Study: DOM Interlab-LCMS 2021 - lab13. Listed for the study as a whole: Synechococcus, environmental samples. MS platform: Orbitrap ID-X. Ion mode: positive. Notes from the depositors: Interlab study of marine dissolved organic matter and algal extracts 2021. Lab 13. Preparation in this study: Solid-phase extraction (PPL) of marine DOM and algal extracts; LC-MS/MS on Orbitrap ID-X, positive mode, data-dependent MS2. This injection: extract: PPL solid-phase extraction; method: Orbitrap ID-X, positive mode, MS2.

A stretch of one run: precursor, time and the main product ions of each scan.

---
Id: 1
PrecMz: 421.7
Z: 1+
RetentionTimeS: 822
masses: [69.1,72.0,87.1,88.0,89.1,93.2,95.1,95.2,109.2,114.1,123.2,133.2,135.3,146.9,146.9,149.2,169.3,173.5,193.3,195.3,209.3,228.8,239.4,245.3,264.8,306.0,402.2,403.7,403.7,421.7]
heights: [2,1,8,1,9,2,5,2,5,1,2,6,2,2,1,2,5,2,2,12,2,1,4,1,1,1,1,1,1,100]

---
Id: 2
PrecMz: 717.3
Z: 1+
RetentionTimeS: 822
masses: [87.1,89.1,90.2,130.2,131.2,133.2,134.2,173.5,173.5,175.3,177.3,178.3,221.4,283.5,353.6,415.7,459.7,503.8,504.8,717.2,717.3]
heights: [9,100,4,10,5,90,6,4,4,2,28,2,5,4,3,3,4,70,21,2,47]

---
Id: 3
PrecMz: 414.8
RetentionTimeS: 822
masses: [69.1,81.2,83.2,95.2,104.0,109.2,121.2,123.2,133.2,135.3,137.3,173.5,178.2,191.4,255.9,256.0,282.0,298.1,308.6,345.4,347.6,365.7,366.2,382.6,383.6,397.7,414.7,414.7,414.7,414.8]
heights: [8,9,7,16,3,20,6,8,6,7,8,13,9,7,3,3,3,3,23,3,22,11,3,15,8,6,10,4,100,5]

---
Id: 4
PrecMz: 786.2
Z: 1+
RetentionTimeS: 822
masses: [87.4,91.6,95.7,96.8,104.5,104.6,104.6,108.8,123.2,159.3,173.5,174.0,181.3,182.5,183.9,193.3,205.9,227.1,311.5,355.3,397.0,426.4,497.8,506.6,529.8,722.9,751.1,786.2]
heights: [2,2,2,2,3,2,2,3,3,3,33,4,5,4,4,4,5,4,14,5,5,4,12,5,6,5,5,100]

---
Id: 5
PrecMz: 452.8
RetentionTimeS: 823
masses: [89.1,133.2,151.2,177.3,195.3,239.4,240.4,435.8]
heights: [50,42,4,7,4,100,7,2]

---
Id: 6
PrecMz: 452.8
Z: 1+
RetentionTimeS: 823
masses: [89.1,130.2,133.2,151.2,177.3,195.3,239.4,240.4,435.8]
heights: [49,5,43,5,7,4,100,8,3]

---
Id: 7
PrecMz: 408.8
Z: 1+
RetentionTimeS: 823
masses: [89.1,107.2,133.2,151.2,177.3,195.3,196.3]
heights: [43,3,28,6,6,100,8]

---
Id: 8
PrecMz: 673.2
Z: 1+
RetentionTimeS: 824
masses: [87.1,89.1,90.2,130.2,131.2,133.2,134.2,173.5,177.3,221.4,239.4,265.4,283.5,309.5,327.5,371.6,415.7,459.7,460.7,656.2,657.2,673.2]
heights: [8,94,4,10,4,99,7,3,32,6,3,3,5,3,3,4,6,100,21,2,2,57]

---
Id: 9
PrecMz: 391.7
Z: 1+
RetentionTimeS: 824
masses: [71.2,87.1,89.1,90.2,107.2,130.2,133.2,134.2,149.2,151.2,173.5,177.3,195.3,196.3,359.6,391.7]
heights: [5,5,94,2,8,4,44,2,4,11,3,8,100,8,2,4]

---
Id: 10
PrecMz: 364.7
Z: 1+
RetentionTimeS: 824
masses: [71.2,89.1,90.2,107.2,117.2,130.2,133.2,151.2,152.3,173.5]
heights: [3,60,2,3,3,6,10,100,6,4]

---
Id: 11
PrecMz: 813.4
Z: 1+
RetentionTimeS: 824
masses: [95.2,109.2,123.2,173.5,191.2,239.5,257.5,313.6,314.6,465.7,539.8,540.8,552.1,553.1]
heights: [4,3,2,6,3,8,3,100,26,5,14,7,41,29]

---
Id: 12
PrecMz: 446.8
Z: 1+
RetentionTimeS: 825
masses: [81.2,121.2,135.3,139.2,149.3,153.3,163.3,171.3,181.3,203.3,217.4,231.4,245.4,259.4,260.5,273.5,369.7,379.7,415.7,416.7,429.7,430.8]
heights: [15,29,18,44,16,13,26,16,21,22,100,52,56,93,13,13,6,6,69,13,18,5]

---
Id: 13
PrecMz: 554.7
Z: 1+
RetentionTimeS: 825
masses: [73.1,89.1,91.1,114.2,133.2,177.3,223.3,224.3,225.3,225.3,226.3,227.3,281.3,282.3,283.3,285.3,286.3,287.3,297.4,299.4,299.4,300.4,301.4,327.5,355.4,356.4,357.4,358.4,361.4,371.5,371.6,372.5,373.5,374.5,375.5,540.0]
heights: [17,46,22,10,43,15,55,19,18,29,6,8,6,5,8,21,14,26,5,20,6,10,24,5,41,38,100,33,5,25,56,27,74,27,4,7]

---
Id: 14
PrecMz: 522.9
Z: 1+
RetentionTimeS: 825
masses: [83.2,95.2,115.1,121.2,133.2,135.3,161.3,173.3,173.5,175.2,201.3,217.4,235.4,236.4,267.5,301.4,321.5,353.6,409.6,413.7,441.7,449.8,452.9,473.8,473.8,474.8,487.8,491.8,522.9,522.9,523.1]
heights: [17,24,7,19,18,15,15,100,45,20,25,55,77,14,32,8,23,15,14,6,11,8,6,60,8,37,11,8,38,23,40]

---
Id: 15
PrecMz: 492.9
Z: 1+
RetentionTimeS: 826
masses: [69.1,81.2,94.9,95.2,109.2,121.2,132.2,135.3,151.1,157.2,163.2,173.5,201.3,229.4,243.4,257.4,258.4,321.7,331.5,343.5,419.7,470.0,475.8,492.8,492.9]
heights: [11,9,5,13,12,17,5,14,5,14,13,40,32,10,17,100,19,7,16,25,7,6,6,32,21]

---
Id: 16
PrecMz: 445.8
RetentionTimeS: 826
masses: [81.2,97.2,107.2,121.2,125.2,139.2,163.3,177.3,185.3,189.3,203.3,217.4,231.4,245.4,259.4,273.5,350.7,364.7,369.7,378.7,379.7,396.7,415.7,429.7,445.8]
heights: [20,24,22,32,42,35,20,20,24,23,100,79,24,22,64,71,6,6,9,6,7,11,64,23,10]

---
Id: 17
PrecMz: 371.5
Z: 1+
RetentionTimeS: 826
masses: [73.1,89.1,91.1,92.0,95.2,114.2,115.2,133.2,145.3,167.2,173.5,173.5,199.9,267.3,269.2,283.3,285.3,286.3,299.4,303.3,306.5,308.3,309.3,317.2,326.4,330.6,347.3,355.4,355.4,356.4,371.6,371.6,371.7]
heights: [26,4,53,2,3,100,5,3,3,4,8,9,3,4,15,4,99,17,15,15,3,7,4,3,11,3,3,91,3,31,4,6,9]

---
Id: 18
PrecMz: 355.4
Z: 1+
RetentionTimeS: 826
masses: [68.1,73.1,78.6,91.1,99.9,109.7,114.2,117.9,121.1,138.1,162.4,163.3,173.3,173.5,187.5,217.7,259.4,285.3,285.3,297.6,299.2,309.2,355.4,355.6,355.6,355.8]
heights: [5,12,5,30,5,5,13,4,5,4,5,5,6,22,5,5,5,5,30,6,5,6,32,10,100,5]

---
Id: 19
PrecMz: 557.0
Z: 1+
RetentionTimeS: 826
masses: [81.2,89.1,95.2,109.2,114.2,130.2,133.2,173.5,177.3,223.3,224.3,225.3,225.3,227.3,285.3,286.3,287.3,288.3,299.4,300.4,301.4,302.4,327.5,355.4,356.4,357.4,358.4,371.5,371.6,372.5,372.6,373.5,374.5,540.0,556.9,557.0]
heights: [7,99,11,8,15,9,92,32,26,17,10,7,11,4,7,5,10,5,8,7,12,5,10,13,17,33,18,7,100,9,23,21,16,7,10,28]

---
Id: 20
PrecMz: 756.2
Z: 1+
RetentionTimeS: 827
masses: [84.0,84.0,84.1,98.5,99.5,103.2,107.4,110.0,120.5,128.1,132.2,173.5,173.5,207.3,281.4,455.7,497.8,498.8,499.7,500.7,642.7,756.2]
heights: [1,2,1,1,1,1,1,1,1,1,1,2,16,2,10,2,10,4,5,3,2,100]

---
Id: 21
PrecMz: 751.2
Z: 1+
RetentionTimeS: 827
masses: [145.7,146.8,146.9,169.2,173.5,180.7,181.3,181.9,186.0,189.6,191.3,209.3,209.7,210.3,227.4,283.4,313.6,314.6,315.5,316.5,539.9,554.0,555.0,684.8,697.3,751.2]
heights: [6,6,7,5,12,6,9,5,5,6,11,12,5,7,24,15,100,24,46,10,24,73,26,7,9,11]

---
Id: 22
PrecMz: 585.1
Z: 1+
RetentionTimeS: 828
masses: [87.1,89.1,90.2,130.2,133.2,134.2,155.2,173.5,177.3,178.3,221.4,283.5,328.5,371.6,372.6,373.6,569.0]
heights: [5,100,15,10,84,20,4,6,28,11,4,4,4,64,69,16,6]

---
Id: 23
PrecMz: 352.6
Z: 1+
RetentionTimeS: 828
masses: [71.2,89.1,95.2,107.0,133.2,151.2,173.5,173.5,193.2,195.3,206.1,229.9,253.1,263.3,290.9,292.5,293.5,310.5,320.6,335.6,338.5,339.6,352.6]
heights: [4,8,3,2,4,3,7,15,2,6,3,2,2,2,2,34,8,8,5,7,68,15,100]

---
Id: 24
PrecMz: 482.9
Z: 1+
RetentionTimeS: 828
masses: [89.1,130.2,133.2,134.2,170.3,173.5,177.3,195.3,239.4,283.5,284.5,465.8,466.8,482.9]
heights: [60,6,48,3,2,3,14,4,3,100,13,7,3,5]

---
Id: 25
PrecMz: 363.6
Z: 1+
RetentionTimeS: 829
masses: [69.1,89.1,107.2,121.2,133.2,133.2,135.3,151.2,175.3,179.3,191.3,303.6,304.6,331.6,332.6,363.6]
heights: [4,28,3,3,7,4,4,46,4,3,7,21,4,100,21,10]

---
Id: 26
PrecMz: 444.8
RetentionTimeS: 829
masses: [69.1,81.2,83.2,95.2,97.2,109.2,121.2,123.2,173.5,215.4,229.4,243.4,327.6,335.6,345.6,349.7,350.7,359.7,360.7,363.6,364.7,367.7,377.7,378.7,395.7,396.7,413.7,427.8,444.8]
heights: [12,29,19,38,13,29,14,20,11,32,20,12,14,19,45,54,11,26,6,48,7,10,36,12,100,16,11,22,14]

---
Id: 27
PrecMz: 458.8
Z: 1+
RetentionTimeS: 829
masses: [69.1,81.2,83.2,95.2,97.2,107.2,109.2,111.2,121.2,123.2,135.3,137.3,173.5,173.5,217.4,308.6,349.7,359.7,363.7,364.7,373.7,377.7,378.7,381.7,391.7,392.7,409.7,410.7,441.8,458.8,458.8]
heights: [18,16,17,25,19,9,33,11,12,20,11,12,19,9,18,22,10,18,17,7,9,15,6,7,27,6,29,7,14,7,100]

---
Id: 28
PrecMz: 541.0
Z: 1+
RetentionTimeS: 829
masses: [87.1,89.1,90.2,130.2,133.2,134.2,173.5,177.3,221.4,239.4,283.5,327.5,328.5,523.9,524.9,541.0]
heights: [3,76,4,8,77,6,2,20,4,5,5,100,23,5,3,16]

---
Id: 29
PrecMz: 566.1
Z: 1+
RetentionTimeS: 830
masses: [95.2,97.2,109.2,123.2,133.2,135.3,143.1,173.5,277.5,281.6,282.6,283.6,299.6,300.6,309.6,310.6,311.6,327.7,328.7,517.9,565.9,566.0,566.1]
heights: [4,2,4,2,2,2,2,19,2,37,100,21,32,6,34,90,22,30,7,3,20,3,69]

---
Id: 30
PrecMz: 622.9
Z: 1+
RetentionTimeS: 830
masses: [100.1,109.2,111.2,137.3,144.3,160.0,173.5,179.3,230.2,258.3,323.9,444.2,462.7,476.7,477.7,481.7,536.6,541.9,548.8,563.8,564.9,622.9,623.0]
heights: [2,4,2,3,2,2,20,2,2,2,2,2,2,4,2,2,2,2,5,100,37,98,7]

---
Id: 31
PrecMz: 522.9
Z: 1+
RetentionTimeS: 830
masses: [89.1,95.2,109.2,133.2,133.2,135.3,141.1,146.8,146.9,149.3,173.3,173.5,175.2,210.3,217.4,235.4,236.4,240.8,267.5,321.5,327.5,412.9,442.7,473.8,474.8,481.8,505.9,522.9,523.1]
heights: [10,12,10,13,7,10,4,5,5,7,23,8,9,54,18,19,7,4,8,10,7,4,5,16,8,9,4,100,26]

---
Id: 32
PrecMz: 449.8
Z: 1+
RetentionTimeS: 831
masses: [71.2,79.0,81.2,83.0,83.2,95.2,109.2,123.2,135.3,141.3,149.2,151.3,173.5,179.0,221.0,241.5,257.4,258.4,287.5,288.5,314.6,317.3,417.7,449.8,449.8]
heights: [2,1,3,1,2,3,3,2,3,9,1,2,12,1,1,3,13,15,2,5,2,1,2,100,4]

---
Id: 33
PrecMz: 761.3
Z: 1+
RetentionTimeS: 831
masses: [85.2,87.1,89.1,89.8,91.9,92.7,95.6,96.5,117.0,117.2,126.9,130.8,133.2,134.8,135.9,136.2,137.7,144.5,145.5,146.8,146.8,146.8,146.9,168.8,173.5,177.3,188.6,355.8,442.5,498.2,547.9,548.9,641.5,744.3,751.3,761.3]
heights: [9,11,77,5,7,6,7,7,10,11,8,11,74,8,10,9,10,9,10,11,12,15,14,9,22,28,12,13,14,12,60,23,13,33,14,100]

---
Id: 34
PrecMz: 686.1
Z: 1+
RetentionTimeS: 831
masses: [85.1,95.2,124.9,173.5,173.5,224.3,313.6,350.8,355.4,429.6,430.6,497.8,498.8,511.8,523.9,539.8,566.8,567.9,583.9,593.9,593.9,594.9,597.9,598.9,599.9,653.9,655.0,686.0,686.1]
heights: [1,2,1,2,4,1,2,1,1,7,1,17,5,1,1,1,1,1,1,2,1,1,2,6,3,2,1,6,100]

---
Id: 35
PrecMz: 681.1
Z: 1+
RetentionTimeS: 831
masses: [83.2,95.2,109.2,111.2,139.2,157.2,173.5,173.5,175.3,189.3,213.3,245.4,246.4,313.6,314.6,439.6,483.8,484.9,495.8,496.8,551.9,594.6,608.0,664.1,665.1]
heights: [6,4,3,4,5,6,4,7,5,11,5,37,7,100,25,4,50,16,8,4,7,2,5,7,4]

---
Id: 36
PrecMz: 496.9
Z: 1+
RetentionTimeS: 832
masses: [89.1,90.2,130.2,133.2,134.2,177.3,195.3,239.4,283.5,284.5,479.9,480.9,496.9]
heights: [56,2,5,49,3,15,5,4,100,14,6,2,7]

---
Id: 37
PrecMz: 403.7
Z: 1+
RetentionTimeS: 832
masses: [105.1,109.2,127.2,147.2,148.2,149.2,165.3,166.3,173.5,221.3,281.6,282.6,282.6,284.5,403.7,403.7]
heights: [9,2,5,14,100,8,40,5,8,5,29,12,5,2,7,22]

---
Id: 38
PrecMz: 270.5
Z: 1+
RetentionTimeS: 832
masses: [59.1,66.0,69.0,69.1,71.2,72.1,72.9,74.8,78.9,80.3,83.0,112.2,119.1,136.0,138.4,146.8,146.8,146.9,148.8,161.8,162.7,173.5,173.5,200.3,217.3,225.4,230.5,237.8,240.4,253.4,270.5,270.6]
heights: [4,4,3,3,4,3,4,4,3,4,3,4,3,3,4,4,8,5,3,4,4,5,6,4,4,5,13,4,4,8,99,100]

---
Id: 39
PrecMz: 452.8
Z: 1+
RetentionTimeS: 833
masses: [89.1,130.2,133.2,151.2,177.3,195.3,239.4,240.4,435.8]
heights: [46,4,41,4,7,4,100,8,5]

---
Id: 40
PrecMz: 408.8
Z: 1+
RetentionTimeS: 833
masses: [89.1,107.2,133.2,151.2,177.3,195.3,196.3,391.7]
heights: [47,4,29,6,6,100,8,4]
